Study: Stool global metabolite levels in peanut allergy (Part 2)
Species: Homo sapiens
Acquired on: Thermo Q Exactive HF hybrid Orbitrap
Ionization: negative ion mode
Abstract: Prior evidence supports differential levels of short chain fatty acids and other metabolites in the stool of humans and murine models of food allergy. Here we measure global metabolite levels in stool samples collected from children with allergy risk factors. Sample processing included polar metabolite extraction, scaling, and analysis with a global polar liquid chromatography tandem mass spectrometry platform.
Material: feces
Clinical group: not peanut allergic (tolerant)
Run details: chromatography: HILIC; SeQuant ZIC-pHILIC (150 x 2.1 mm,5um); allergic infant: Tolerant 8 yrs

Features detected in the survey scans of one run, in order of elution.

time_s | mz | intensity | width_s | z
350 | 227.1034 | 1.1e5 | 30 | -
350 | 265.0927 | 8.4e4 | 22 | -
350 | 201.0399 | 7.9e4 | 38 | -
350 | 181.0501 | 6.3e4 | 20 | -
350 | 176.0924 | 5.7e4 | 19 | -
350 | 129.0914 | 4.9e4 | 25 | -
350 | 138.0191 | 4.9e4 | 18 | -
350 | 312.1929 | 4.8e4 | 28 | -
350 | 161.0078 | 4.5e4 | 20 | -
350 | 227.1404 | 4.4e4 | 9 | -
351 | 115.0392 | 2.0e5 | 20 | -
351 | 114.5694 | 1.0e5 | 12 | -
351 | 175.0606 | 9.2e4 | 43 | -
351 | 325.1253 | 7.2e4 | 22 | -
351 | 133.0013 | 5.5e4 | 12 | -
351 | 186.0404 | 5.3e4 | 18 | -
351 | 112.0388 | 5.2e4 | 11 | -
351 | 458.1886 | 4.7e4 | 11 | -
351 | 119.0706 | 4.6e4 | 5 | -
352 | 226.0718 | 2.7e5 | 19 | -
352 | 363.1297 | 2.1e5 | 33 | 1
352 | 195.0021 | 1.1e5 | 15 | -
352 | 122.0240 | 1.1e5 | 7 | -
352 | 228.0874 | 9.4e4 | 26 | -
352 | 124.0397 | 7.9e4 | 11 | -
352 | 257.0665 | 7.8e4 | 48 | -
352 | 179.0924 | 7.2e4 | 7 | -
352 | 147.0658 | 7.1e4 | 25 | -
352 | 114.9354 | 6.1e4 | 11 | -
352 | 151.0397 | 5.9e4 | 19 | -
352 | 88.0477 | 5.7e4 | 12 | -
352 | 287.1613 | 5.7e4 | 39 | -
352 | 111.0309 | 5.7e4 | 16 | -
352 | 228.0373 | 5.6e4 | 13 | -
352 | 173.0817 | 5.5e4 | 16 | -
352 | 185.0454 | 5.4e4 | 35 | -
352 | 290.0704 | 5.1e4 | 16 | -
352 | 96.9687 | 5.0e4 | 35 | -
352 | 92.0208 | 4.7e4 | 33 | -
352 | 111.0062 | 4.5e4 | 12 | -
